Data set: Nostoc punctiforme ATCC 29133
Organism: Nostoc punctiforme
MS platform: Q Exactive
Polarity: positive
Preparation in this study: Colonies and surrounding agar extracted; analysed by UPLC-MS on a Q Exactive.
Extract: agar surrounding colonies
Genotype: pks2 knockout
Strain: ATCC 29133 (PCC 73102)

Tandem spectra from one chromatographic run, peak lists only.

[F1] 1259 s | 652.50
over 15%	158.9634 226.9504 243.9405 327.1948 397.2728
up to 15%	90.9767 107.9665 328.1977 398.2757 652.5013

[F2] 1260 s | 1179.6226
over 15%	1111.6334 1112.6366
up to 15%	833.4103 857.4100 1113.6433

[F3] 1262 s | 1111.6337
over 15%	1111.6340
up to 15%	467.2037 773.5175 831.3965 833.4103 834.4134 857.4106 858.4088 859.4229 1109.6101

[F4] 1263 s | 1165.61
over 15%	1097.6173 1098.6208 1099.6299
up to 15%	623.1736 819.3930 843.3957

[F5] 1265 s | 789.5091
over 15%	226.9506 243.9408 789.5089
up to 15%	158.9637 311.9274 362.9252 379.9143 467.2032 509.2700 521.3070

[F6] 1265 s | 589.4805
over 15%	81.0701 95.0858 109.1012 216.9221 261.2202 311.2566 335.2564 390.8527 571.4689 589.4846

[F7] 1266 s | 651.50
over 15%	158.9634 226.9505 243.9405 327.1947 397.2730
up to 15%	90.9767 107.9667 651.5008

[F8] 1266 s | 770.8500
over 15%	195.0021 226.9504 362.9245 493.2743
up to 15%	90.9765 158.9634 243.9404 294.9375 519.2910 577.5162

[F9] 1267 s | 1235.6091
over 15%	1097.6195 1098.6217 1099.6323 1100.6367
up to 15%	819.3941 1101.6368

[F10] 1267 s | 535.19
over 15%	467.2030 468.2061
up to 15%	90.9767 107.9667 133.0856 158.9635 226.9505 243.9403 299.0602 355.0781

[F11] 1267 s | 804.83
over 15%	198.9734 226.9505 243.9405
up to 15%	90.9766 107.9667 158.9632 311.9272 328.9178 362.9258 379.9138

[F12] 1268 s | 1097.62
over 15%	1097.6173
up to 15%	773.5129 817.3759 819.3929 820.4009 843.3965 844.3982 845.4149 935.5651 936.5688

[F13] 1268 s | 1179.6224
over 15%	1111.6334 1112.6370 1113.6434
up to 15%	226.9506 430.9121 833.4096 834.4126 857.4110

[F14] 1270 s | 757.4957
over 15%	195.0021
up to 15%	467.2026 563.5012 564.5034

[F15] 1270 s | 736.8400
over 15%	158.9634 226.9505 243.9406
up to 15%	90.9767 107.9667 175.9535 311.9281 328.9178 379.9145 563.5007

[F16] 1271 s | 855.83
over 15%	226.9503 243.9404 362.9245 379.9141
up to 15%	90.9765 158.9632 294.9371 311.9272 430.9117 447.9009

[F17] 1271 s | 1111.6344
over 15%	1111.6335
up to 15%	226.9504 362.9244 430.9114 467.1978 773.5115 833.4103 834.4122 857.4095 858.4156

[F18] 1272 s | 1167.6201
over 15%	1097.6179 1098.6219 1099.6322 1100.6357
up to 15%	623.1738 819.3948 820.3967 845.4108 859.3874 1101.6417

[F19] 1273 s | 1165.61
over 15%	1097.6187 1098.6219 1099.6317
up to 15%	226.9508 467.2030 623.1749 819.3940 843.3945

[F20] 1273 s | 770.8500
over 15%	226.9504 362.9244
up to 15%	158.9633 195.0021 294.9374

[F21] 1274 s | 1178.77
over 15%	226.9504 362.9245 430.9118 1111.6343 1112.6368
up to 15%	294.9370 498.8992 566.8862 833.4099 857.4080

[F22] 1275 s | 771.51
over 15%	195.0021 226.9504 362.9246
up to 15%	90.9765 158.9633 294.9374

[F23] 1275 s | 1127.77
over 15%	226.9505 242.9243 243.9426 362.9248 378.8971 379.9145 430.9118 446.8849 447.9019 991.5020

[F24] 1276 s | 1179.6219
over 15%	1111.6345 1112.6376
up to 15%	226.9498 362.9245 430.9123 833.4102 857.4108 1113.6429

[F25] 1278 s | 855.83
over 15%	226.9504 242.9244 243.9413 362.9251
up to 15%	92.0390 311.9275 379.9133 447.9015 558.7990 789.5079

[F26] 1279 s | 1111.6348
over 15%	1111.6329
up to 15%	311.2556 337.2724 773.5150 831.3907 833.4105 834.4127 857.4088 858.4152 1109.6163

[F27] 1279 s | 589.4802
over 15%	81.0701 95.0856 109.1011 123.1166 135.1164 261.2200 311.2565 335.2565 571.4695 589.4886

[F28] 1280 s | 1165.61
over 15%	1097.6182 1098.6212 1099.6315
up to 15%	819.3942 843.3936

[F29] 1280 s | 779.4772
over 15%	198.9734 589.5168 591.5319 779.4762
up to 15%	95.0856 206.0176 216.9842 226.9497 523.2383 590.5164

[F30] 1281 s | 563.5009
over 15%	57.0705 69.0703 71.0859 81.0702 83.0857 85.1014 95.0857 97.1012 109.1010 563.4997
